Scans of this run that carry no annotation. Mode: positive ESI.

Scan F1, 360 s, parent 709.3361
80.0548(79)
131.0666(63)
133.0907(68)
233.1929(77)
469.2556(120)
529.2687(107)
531.3349(69)
591.3406(93)
649.3181(152)
650.3252(99)
705.4244(116)
707.4065(75)
707.4437(76)
709.3454(999)

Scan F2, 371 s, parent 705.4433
89.0596(266)
121.0641(88)
133.0850(346)
177.1130(215)
199.1262(88)
221.1394(198)
227.2026(132)
247.2062(138)
265.1651(87)
291.2324(140)
694.4372(92)
694.9388(113)
702.9471(999)
703.4483(745)

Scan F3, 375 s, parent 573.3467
89.0598(258)
133.0869(281)
177.1141(139)
227.2011(999)
228.2042(173)
247.2041(67)
553.3982(147)
562.3577(74)
562.8589(113)
570.4231(280)
570.8677(196)
571.3713(187)
571.4201(103)
573.3456(874)

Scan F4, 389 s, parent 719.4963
87.0445(135)
133.0843(101)
143.0885(82)
147.0792(111)
157.1076(98)
173.1313(205)
291.2302(139)
543.3394(123)
663.3737(164)
665.3464(96)
716.9476(115)
717.4457(146)
717.9561(176)
719.4920(999)

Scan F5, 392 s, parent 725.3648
89.0584(137)
145.0997(139)
199.1488(123)
283.2439(129)
425.2666(222)
543.3337(240)
545.3171(447)
605.3409(483)
606.3337(266)
663.3587(167)
665.3571(999)
666.3576(300)
667.3605(145)
723.3929(864)

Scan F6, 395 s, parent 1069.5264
185.1362(79)
187.1420(76)
827.4622(101)
829.4568(84)
887.4706(97)
889.4710(74)
1007.5089(138)
1008.5239(70)
1009.4894(127)
1013.5486(78)
1065.5323(90)
1066.5371(111)
1067.5326(633)
1069.5286(999)

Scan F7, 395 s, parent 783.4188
87.0455(135)
89.0572(225)
121.1036(115)
131.0818(135)
133.0889(149)
367.2251(146)
603.3513(115)
604.3532(115)
646.4268(132)
661.3506(158)
725.3693(141)
781.3897(183)
781.4946(200)
783.4261(999)

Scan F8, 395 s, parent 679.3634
133.0854(171)
177.1112(118)
209.1921(121)
228.0975(106)
253.2121(227)
439.2843(186)
559.3279(133)
626.5981(118)
676.1585(130)
676.4069(121)
676.7258(136)
677.0689(118)
677.4074(168)
679.3729(999)

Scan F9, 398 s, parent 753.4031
254.1571(61)
453.2954(107)
455.3134(64)
573.3339(83)
633.3619(140)
691.3959(118)
693.3822(219)
694.3823(88)
695.4026(67)
749.3923(99)
750.4695(74)
751.4245(335)
751.5142(162)
753.4041(999)

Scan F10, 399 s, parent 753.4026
453.2988(72)
513.3228(89)
573.3496(111)
631.3814(110)
691.3929(92)
693.3934(206)
694.3823(62)
749.4175(94)
750.1290(64)
750.4033(69)
750.4500(61)
751.4274(367)
751.5261(128)
753.4023(999)

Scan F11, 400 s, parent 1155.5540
119.0841(92)
222.1441(55)
227.1781(66)
366.2356(77)
795.4258(77)
913.4911(80)
914.4813(69)
1035.5171(173)
1095.5380(253)
1096.5386(110)
1151.5470(77)
1152.5879(64)
1153.5789(596)
1155.5575(999)

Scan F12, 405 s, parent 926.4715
565.3555(240)
625.3716(183)
626.3801(146)
685.3813(150)
745.4225(149)
746.4289(187)
805.4368(269)
863.4736(163)
865.4514(357)
866.4531(178)
867.4549(149)
923.4928(650)
924.5019(376)
926.4802(999)

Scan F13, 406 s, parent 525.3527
101.0892(57)
129.0521(70)
131.0782(74)
133.0856(192)
134.0867(63)
166.0940(59)
171.0150(74)
177.1169(76)
186.1254(107)
193.9855(59)
247.0334(74)
463.3080(94)
509.4013(87)
525.3553(999)

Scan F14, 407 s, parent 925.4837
185.1323(65)
565.3445(58)
625.3762(58)
685.3901(72)
686.3904(67)
745.4169(82)
805.4345(59)
865.4543(112)
866.4607(40)
921.4835(50)
922.0049(62)
922.5600(37)
923.4991(321)
925.4794(999)

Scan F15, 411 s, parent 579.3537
133.0980(78)
149.1273(71)
217.1929(66)
231.2112(65)
255.2298(114)
256.2380(78)
401.2648(215)
461.2874(394)
499.3259(112)
519.3278(146)
521.3075(386)
522.3121(166)
577.3409(86)
579.3530(999)

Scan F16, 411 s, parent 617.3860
243.9378(204)
245.9361(260)
287.9465(292)
289.9413(372)
329.9597(213)
331.9532(318)
393.9726(265)
413.9784(390)
455.9899(193)
476.0000(213)
477.9826(195)
540.0059(528)
558.0293(305)
617.3918(999)

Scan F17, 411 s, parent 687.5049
89.0578(80)
133.0840(143)
145.0960(53)
177.1127(129)
177.1628(57)
255.2325(999)
256.2318(72)
292.2423(79)
309.2261(55)
333.2198(52)
471.2783(53)
636.5297(55)
670.4857(101)
687.4986(239)

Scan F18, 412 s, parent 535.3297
133.0916(420)
173.1432(478)
175.1344(463)
188.1071(623)
255.1732(405)
255.2247(435)
352.2397(463)
359.2018(623)
374.7642(449)
413.2962(463)
507.9407(435)
532.3223(521)
532.4031(999)
533.3677(579)

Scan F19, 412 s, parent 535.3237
117.0925(71)
121.0970(56)
153.1303(61)
173.0681(61)
199.1291(60)
233.1922(84)
255.2328(326)
260.9259(61)
368.1789(58)
388.8063(84)
532.4009(119)
533.3015(93)
533.3812(80)
535.3270(999)

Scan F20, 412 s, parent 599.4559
87.0435(37)
89.0583(60)
133.0853(105)
177.1127(47)
255.2325(999)
255.3200(40)
256.2343(237)
291.2417(36)
357.2858(60)
581.4323(130)
582.4306(58)
583.4417(36)
596.3629(37)
599.4597(60)

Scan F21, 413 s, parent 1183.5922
295.1212(64)
298.1675(64)
657.4590(66)
761.4559(63)
823.4586(72)
824.4647(82)
943.4940(61)
1062.5833(87)
1063.5383(76)
1121.5436(61)
1123.5543(212)
1124.5608(140)
1181.6119(426)
1183.5834(999)

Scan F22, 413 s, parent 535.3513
89.0648(61)
133.0892(74)
149.0933(63)
175.1340(90)
255.2317(931)
256.2347(191)
322.8864(57)
326.3199(79)
415.3167(59)
475.3212(77)
502.0590(57)
532.3859(105)
533.3660(81)
535.3583(999)

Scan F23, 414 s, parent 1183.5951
241.2010(69)
561.3950(56)
943.4996(149)
1004.5395(151)
1059.5564(64)
1063.5386(117)
1121.5708(84)
1122.5768(65)
1123.5625(173)
1124.5898(112)
1179.6270(74)
1180.6173(77)
1181.5997(261)
1183.5923(999)

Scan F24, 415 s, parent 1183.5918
761.4611(63)
763.4263(89)
1061.5869(82)
1062.5692(62)
1063.5597(107)
1064.5774(107)
1121.5817(87)
1123.5671(114)
1124.5695(146)
1179.5948(136)
1180.5703(65)
1180.6190(88)
1181.6068(669)
1183.5909(999)

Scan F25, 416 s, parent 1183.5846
141.1221(99)
291.2434(99)
378.3188(136)
643.3930(99)
883.5110(111)
943.5115(142)
1001.5142(105)
1001.5624(105)
1063.5239(125)
1123.5165(117)
1123.5878(185)
1124.5515(185)
1181.6064(602)
1183.5839(999)

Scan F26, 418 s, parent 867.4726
87.0439(68)
289.2101(77)
471.3004(77)
567.3694(127)
627.3833(112)
628.3948(117)
687.4186(99)
747.4180(83)
807.4603(161)
808.4703(71)
863.4786(133)
864.4840(90)
865.4751(229)
867.4724(999)

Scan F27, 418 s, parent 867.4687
133.0994(79)
553.6017(73)
565.3819(69)
567.3697(65)
629.3981(75)
747.4187(122)
805.4843(82)
806.4766(96)
807.4528(259)
808.4555(114)
863.5008(125)
864.4782(134)
865.4949(387)
867.4703(999)

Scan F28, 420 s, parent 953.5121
169.0994(77)
189.1658(77)
509.2438(74)
593.3809(137)
713.4237(120)
834.4655(88)
891.5001(105)
893.4993(153)
894.4878(123)
949.5110(80)
950.5540(100)
951.5200(393)
951.5863(185)
953.5192(999)

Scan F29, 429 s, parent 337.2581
109.0981(46)
135.1188(49)
150.0943(57)
152.1064(78)
154.0921(66)
188.9902(63)
195.0822(129)
196.0909(51)
224.1285(999)
225.1312(78)
307.2083(49)
319.2395(57)
335.2328(85)
337.2587(530)

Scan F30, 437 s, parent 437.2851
87.0468(48)
98.9857(326)
121.1046(63)
133.0841(63)
167.9753(39)
189.1670(58)
239.1523(54)
267.1726(34)
319.2409(42)
377.2551(81)
378.2598(34)
379.2804(52)
435.3079(134)
437.2899(999)

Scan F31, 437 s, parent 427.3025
95.0883(78)
123.1194(89)
125.0332(97)
149.1345(55)
177.0930(67)
220.8626(53)
365.2470(64)
371.0252(44)
424.3223(75)
427.3042(999)

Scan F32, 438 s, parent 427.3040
109.1020(53)
119.9463(91)
125.1320(53)
211.2084(44)
227.1831(32)
249.1473(44)
381.2797(53)
407.3092(55)
409.3744(57)
425.2039(32)
425.2932(36)
427.3033(999)

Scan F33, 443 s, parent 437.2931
98.9842(999)
137.1346(133)
178.1221(156)
236.2463(208)
249.2291(121)
366.7480(110)
377.2653(543)
377.9618(139)
378.2640(185)
397.3525(144)
421.2815(98)
431.4445(98)
435.3188(144)

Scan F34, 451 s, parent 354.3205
75.0256(66)
81.0702(66)
83.0870(64)
95.0199(96)
95.0836(75)
107.0545(82)
137.0980(66)
143.0863(66)
147.0894(162)
275.2415(110)
313.2953(283)
331.3025(999)
349.3119(71)
354.3169(399)

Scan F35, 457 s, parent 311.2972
105.0340(101)
148.0910(84)
155.1808(84)
159.1188(107)
201.1263(81)
211.1400(97)
214.1096(78)
229.2402(78)
247.2346(71)
269.8851(88)
270.2798(999)
271.2619(97)
272.2827(81)
274.0901(81)

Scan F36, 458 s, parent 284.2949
83.0494(52)
89.0613(38)
101.0555(38)
114.0002(41)
115.0716(41)
116.0319(31)
179.1389(38)
242.2457(53)
242.2841(31)
247.2390(65)
282.2553(28)
284.2964(999)

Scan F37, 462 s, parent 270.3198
86.1061(83)
95.0837(64)
99.0486(134)
113.0981(89)
139.1104(92)
149.0718(61)
211.1323(45)
229.9956(83)
270.3168(999)

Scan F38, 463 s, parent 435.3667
98.9845(999)
100.9893(43)
102.9190(30)
123.1211(68)
180.9790(32)
198.9901(41)
213.0105(38)
236.2307(38)
246.8429(39)
290.1331(59)
381.1729(38)
433.2455(38)
433.2946(38)
435.3631(41)

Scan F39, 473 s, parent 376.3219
86.0958(50)
89.0593(75)
110.0616(150)
189.0815(60)
195.1221(103)
222.1291(69)
245.2210(75)
251.1750(75)
376.3220(999)

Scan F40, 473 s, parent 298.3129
100.0832(33)
109.0980(36)
111.1127(38)
139.0697(36)
182.1852(34)
195.1802(44)
255.8909(62)
256.2056(42)
256.2623(999)
257.2646(161)
258.2749(55)
280.2971(42)
296.3062(34)
298.3106(854)

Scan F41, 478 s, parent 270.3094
114.9457(320)
174.1417(320)
203.0327(540)
218.1141(999)
227.1347(440)
234.0364(559)
268.3110(859)

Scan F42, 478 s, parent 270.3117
136.0636(89)
254.2423(81)
270.3153(999)

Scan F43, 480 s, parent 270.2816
83.0699(42)
113.1317(48)
165.1612(35)
270.2793(999)

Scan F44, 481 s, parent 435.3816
98.9849(999)
116.9984(121)
123.1175(47)
166.1027(88)
185.0348(47)
195.1100(65)
210.9943(53)
213.0002(39)
222.2372(82)
267.0857(49)
267.1758(113)
359.1819(59)
419.3469(45)
433.2672(41)

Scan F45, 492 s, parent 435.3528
98.9828(999)
111.1175(37)
116.9929(37)
178.9987(28)
194.9967(32)
198.9924(85)
211.9923(34)
213.0022(34)
267.1736(103)
268.1766(51)
415.2787(52)
433.2160(34)
433.2995(117)
435.3569(28)

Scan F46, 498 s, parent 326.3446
136.1214(76)
159.1223(78)
174.9684(59)
247.1586(64)
251.0013(43)
284.2928(55)
285.2954(116)
286.2661(57)
307.2659(57)
326.3438(999)

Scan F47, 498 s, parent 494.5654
81.0304(73)
98.9855(177)
117.0902(73)
133.0823(82)
146.1152(104)
155.1839(119)
175.1370(113)
242.2845(100)
268.9623(73)
404.2340(100)
435.3639(177)
470.5283(146)
476.8841(97)
494.5657(999)

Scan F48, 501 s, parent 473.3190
173.0376(78)
249.0685(556)
250.0738(39)
305.1311(466)
306.1336(105)
361.1323(23)
361.1951(934)
362.1990(176)
363.2002(55)
417.2546(780)
418.1966(20)
418.2612(164)
471.3299(54)
473.3206(999)

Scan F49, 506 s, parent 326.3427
97.0965(50)
98.9843(57)
111.0822(71)
147.1141(73)
151.0726(71)
174.9882(55)
183.1157(57)
226.2199(82)
234.0477(71)
244.1072(55)
284.2964(197)
290.2729(69)
324.2446(44)
326.3447(999)

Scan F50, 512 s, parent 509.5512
114.0924(47)
115.0659(45)
117.0923(121)
175.1339(218)
193.1889(71)
246.8206(50)
251.1991(65)
256.2665(136)
273.1096(56)
283.2697(121)
284.1785(71)
349.2520(60)
483.3956(76)
509.5481(999)

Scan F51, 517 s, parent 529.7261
108.0852(219)
115.0743(82)
117.0896(999)
118.0934(174)
135.0997(72)
166.1302(102)
175.1345(818)
204.1545(348)
233.1749(398)
245.1219(77)
245.2249(75)
407.3123(77)
450.0190(85)
483.3757(72)

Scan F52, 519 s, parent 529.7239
99.0790(52)
115.0740(102)
116.0755(83)
117.0910(999)
118.1012(47)
146.1019(54)
175.1336(293)
176.1402(112)
204.1488(86)
205.1016(51)
233.1765(156)
251.1808(46)
291.2191(63)
349.2743(49)

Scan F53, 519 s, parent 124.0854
115.9695(26)
124.0873(999)

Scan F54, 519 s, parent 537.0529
81.0333(286)
87.0431(257)
117.0904(999)
175.1321(462)
176.1337(139)
177.1515(193)
186.1259(538)
215.1437(354)
233.1738(628)
255.1622(147)
282.2776(904)
283.2799(159)
299.0586(213)
534.5683(232)

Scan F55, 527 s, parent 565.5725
117.0910(165)
175.1334(139)
215.1487(154)
233.1766(119)
273.1834(177)
281.3019(235)
282.2779(874)
283.2916(229)
310.3083(392)
311.3135(160)
559.1104(134)
563.3254(122)
563.3941(259)
565.5688(999)

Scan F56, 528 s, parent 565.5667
117.0920(228)
175.1339(163)
244.1717(232)
281.2990(206)
282.2775(999)
283.2812(175)
299.3091(193)
309.3311(286)
310.3110(475)
311.3157(208)
327.3401(143)
562.3288(141)
563.3797(165)
565.5700(964)

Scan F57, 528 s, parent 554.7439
81.0302(184)
115.0735(132)
117.0930(999)
118.0941(159)
175.1342(774)
185.1349(132)
186.1286(439)
204.1577(241)
233.1727(425)
244.1670(189)
255.1511(110)
273.1876(159)
282.2798(110)
291.2103(135)

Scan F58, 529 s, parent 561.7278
87.0447(450)
99.0797(146)
101.0947(179)
117.0887(258)
175.1356(162)
273.1839(225)
282.2798(691)
302.2048(169)
310.3096(999)
311.3116(192)
327.3401(132)
559.3301(142)
559.3756(556)
559.5292(152)

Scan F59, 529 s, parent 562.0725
81.0291(245)
87.0451(112)
117.0919(417)
186.1224(227)
215.1400(138)
282.2809(352)
283.2837(227)
299.3017(167)
309.3272(140)
310.3120(999)
311.3127(134)
327.3367(326)
559.3756(390)
560.3680(198)

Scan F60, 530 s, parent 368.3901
97.0660(101)
193.1026(54)
194.1249(66)
199.9591(54)
200.2012(60)
221.2294(98)
227.0890(63)
284.2903(176)
284.7883(82)
349.3186(85)
350.3173(69)
355.0640(54)
366.3437(91)
368.3929(999)

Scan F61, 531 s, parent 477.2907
98.9837(999)
100.9873(96)
116.9919(107)
117.0883(77)
167.0659(88)
178.0089(77)
249.8442(74)
253.0420(115)
267.1745(110)
365.1665(115)
436.3570(77)
459.2660(110)
463.2563(85)
475.3145(156)

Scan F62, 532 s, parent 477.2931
98.9844(999)
115.1083(55)
116.9962(114)
117.0898(81)
164.0726(66)
241.1345(75)
251.0474(99)
253.0396(81)
267.1729(252)
327.1279(55)
365.1686(105)
419.2268(114)
435.3614(169)
474.2987(79)

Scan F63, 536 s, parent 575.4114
81.0309(229)
99.0818(332)
117.0908(999)
121.1085(134)
157.1030(245)
175.1345(883)
186.1255(524)
215.1486(314)
233.1772(369)
235.1693(166)
244.1699(300)
273.6957(124)
447.2982(124)
573.3664(224)

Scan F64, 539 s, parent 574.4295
81.0280(107)
99.0796(120)
117.0906(999)
175.1340(458)
186.1244(419)
204.1560(120)
215.1612(110)
229.9277(92)
233.1734(397)
244.1652(188)
273.1906(173)
291.2191(309)
313.1985(118)
349.2643(223)

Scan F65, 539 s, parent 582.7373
81.0324(532)
99.0784(170)
117.0896(835)
175.1344(999)
186.1262(396)
215.1474(290)
233.1805(160)
244.1645(355)
247.8295(317)
267.1825(174)
280.2644(201)
563.5452(235)
580.2455(290)
580.5426(188)

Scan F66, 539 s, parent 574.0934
81.0295(309)
101.0949(143)
117.0916(792)
118.0953(169)
175.1326(999)
186.1260(340)
215.1442(220)
233.1764(258)
244.1631(181)
269.2970(158)
273.1973(233)
291.2225(166)
389.2652(153)
570.7122(156)

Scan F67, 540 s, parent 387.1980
117.0748(60)
178.1682(64)
187.1486(62)
225.0456(100)
229.1390(62)
283.1457(41)
329.1994(51)
333.8272(57)
338.3174(45)
339.3446(57)
341.1912(156)
384.7675(62)
385.2515(240)
387.1997(999)

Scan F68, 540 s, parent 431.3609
98.9840(999)
116.9946(70)
125.1317(50)
132.0247(36)
137.0572(44)
137.1349(41)
147.0870(50)
167.0726(153)
178.0663(33)
215.1475(34)
293.2806(48)
337.1696(33)
429.2334(39)
429.2798(144)

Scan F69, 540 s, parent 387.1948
101.0547(68)
138.0521(62)
185.1728(85)
189.0960(71)
246.0275(74)
246.1885(93)
283.1445(82)
338.3450(48)
339.3513(187)
340.3548(76)
385.2520(175)
385.2975(74)
387.1991(999)

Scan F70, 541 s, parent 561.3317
124.0843(64)
190.9003(22)
281.2959(117)
282.2798(999)
283.2844(44)
299.3060(129)
309.3281(160)
310.3121(846)
311.3145(34)
327.3382(82)
559.3804(75)
561.3279(108)

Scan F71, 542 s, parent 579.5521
81.0253(197)
108.0869(307)
115.0741(170)
117.0918(999)
175.1339(471)
186.1213(301)
215.1503(230)
247.8279(194)
282.2725(227)
310.3085(206)
324.2863(265)
325.3103(176)
341.3177(161)
579.5482(283)

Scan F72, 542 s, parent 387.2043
155.1441(70)
191.0025(58)
225.0455(62)
238.1085(50)
265.1241(98)
277.1028(60)
283.1494(46)
299.0729(70)
342.1932(72)
353.3022(70)
385.2571(240)
385.3462(118)
387.2006(999)

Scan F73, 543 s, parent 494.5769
87.0414(181)
98.9844(999)
127.1483(119)
144.9184(115)
199.1512(127)
215.1629(92)
254.1943(88)
267.1706(111)
396.4271(92)
414.3337(88)
423.3172(88)
435.3616(142)
492.4702(88)
492.5498(127)

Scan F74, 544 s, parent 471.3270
79.0529(58)
144.0739(75)
153.0103(94)
188.7745(58)
205.1929(80)
234.1084(55)
269.1798(72)
283.1786(86)
305.0949(69)
317.1136(75)
456.2406(53)
468.5530(80)
469.3313(89)
471.3306(999)

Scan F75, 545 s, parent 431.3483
95.0892(61)
98.9835(999)
113.1263(48)
116.9936(253)
139.0770(50)
147.1148(55)
165.0922(64)
167.0702(178)
177.0899(89)
193.0881(98)
267.1660(52)
345.1761(52)
369.1757(50)
429.2828(249)

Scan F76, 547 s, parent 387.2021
97.0639(89)
98.9830(76)
133.0978(60)
135.1130(106)
146.9147(83)
147.1166(83)
295.3306(116)
329.3191(76)
338.3380(103)
340.6753(66)
341.2054(169)
385.2451(152)
385.2814(261)
387.2008(999)

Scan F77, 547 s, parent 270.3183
81.0701(101)
141.0917(76)
181.1243(73)
186.1863(76)
193.1223(107)
211.1101(58)
216.1808(70)
227.1434(116)
233.1877(61)
270.3165(999)

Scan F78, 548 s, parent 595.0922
81.0318(85)
87.0461(176)
99.0826(119)
117.0911(999)
175.1327(372)
176.1337(81)
186.1253(151)
215.1459(171)
233.1776(256)
244.1636(235)
251.1846(88)
273.1879(154)
291.2218(163)
310.3137(290)

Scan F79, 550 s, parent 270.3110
85.1031(999)
136.1218(660)
166.0979(520)
172.1673(580)
218.1237(479)
227.2528(440)
251.1627(479)

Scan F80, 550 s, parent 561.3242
124.0571(55)
124.0867(199)
138.9082(49)
190.8947(51)
281.2959(289)
282.2810(741)
309.3223(53)
310.3119(900)
458.2775(53)
515.3170(146)
557.3582(73)
559.3780(648)
559.5076(59)
561.3242(999)

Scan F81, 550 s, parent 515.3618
79.0218(91)
84.0461(184)
84.0770(73)
98.9799(78)
176.9591(63)
190.8994(63)
267.1633(116)
283.2629(169)
431.3590(88)
469.3015(96)
512.5106(88)
513.3244(60)
513.5129(60)
515.3542(999)

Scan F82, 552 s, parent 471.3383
159.1199(938)
197.1060(575)
199.1742(908)
213.1279(726)
218.0718(666)
226.1089(605)
263.1232(696)
304.9514(666)
331.2765(999)
407.8245(847)
469.0032(636)
469.1497(696)
469.3487(787)
469.3997(726)

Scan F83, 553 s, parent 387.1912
115.0971(711)
283.1464(615)
321.2034(538)
321.8116(615)
338.3346(404)
347.3217(461)
384.4249(519)
385.2563(865)
385.3016(999)

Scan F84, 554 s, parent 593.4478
81.0302(190)
87.0426(134)
99.0801(136)
117.0907(999)
175.1344(759)
195.8075(162)
204.1559(283)
215.1449(337)
233.1723(379)
251.1723(136)
262.1993(152)
309.3261(196)
310.3123(353)
328.3357(136)

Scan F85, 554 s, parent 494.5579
98.9843(999)
113.1334(107)
116.9932(305)
127.0382(147)
223.1289(147)
243.2901(111)
267.1658(305)
349.1971(119)
383.1334(131)
435.3614(321)
454.3351(131)
465.3785(171)
470.2039(123)
474.4820(127)

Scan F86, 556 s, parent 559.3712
87.0444(839)
89.0507(123)
111.0813(118)
124.0871(999)
175.1309(203)
214.1541(217)
377.2268(137)
401.4165(160)
440.3347(123)
471.3320(137)
556.3669(189)
556.4418(264)
557.2682(240)
557.3792(367)

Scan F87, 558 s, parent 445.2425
149.0262(48)
159.0814(53)
191.0916(38)
221.8957(50)
295.1822(43)
370.2209(35)
380.2955(38)
399.2539(35)
420.4271(32)
442.3810(42)
443.0540(33)
443.2916(139)
443.3328(446)
445.2418(999)

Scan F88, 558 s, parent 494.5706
83.0121(66)
98.9845(457)
110.0316(54)
117.0903(65)
192.0745(65)
203.1264(82)
267.1696(120)
268.1702(48)
316.8302(52)
419.7064(45)
435.3581(149)
447.2298(54)
457.3409(97)
494.5647(999)

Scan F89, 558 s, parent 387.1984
137.1344(51)
175.0802(69)
209.0875(61)
217.0362(42)
253.1441(61)
271.8136(71)
319.8813(69)
339.3473(59)
341.1984(277)
385.1096(39)
385.2567(360)
387.2020(999)

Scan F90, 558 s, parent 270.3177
86.1050(173)
88.0717(69)
95.0801(74)
172.0919(49)
185.1128(47)
213.1120(47)
230.1396(64)
251.1700(87)
254.2521(119)
270.3171(999)

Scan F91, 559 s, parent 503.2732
99.1180(34)
105.0680(35)
121.0327(42)
168.9998(50)
183.9370(42)
190.8974(48)
191.8976(40)
381.2993(33)
448.6727(34)
459.3442(38)
501.0828(34)
501.3263(69)
501.4026(56)
503.2801(999)

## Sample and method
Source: Homo sapiens
MS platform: maXis impact HD
Study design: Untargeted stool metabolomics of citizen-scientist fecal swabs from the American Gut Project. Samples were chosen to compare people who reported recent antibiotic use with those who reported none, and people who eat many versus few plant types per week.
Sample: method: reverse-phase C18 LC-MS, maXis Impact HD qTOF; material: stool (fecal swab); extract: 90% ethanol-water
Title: American Gut Phase 1 - Metabolomics
Repository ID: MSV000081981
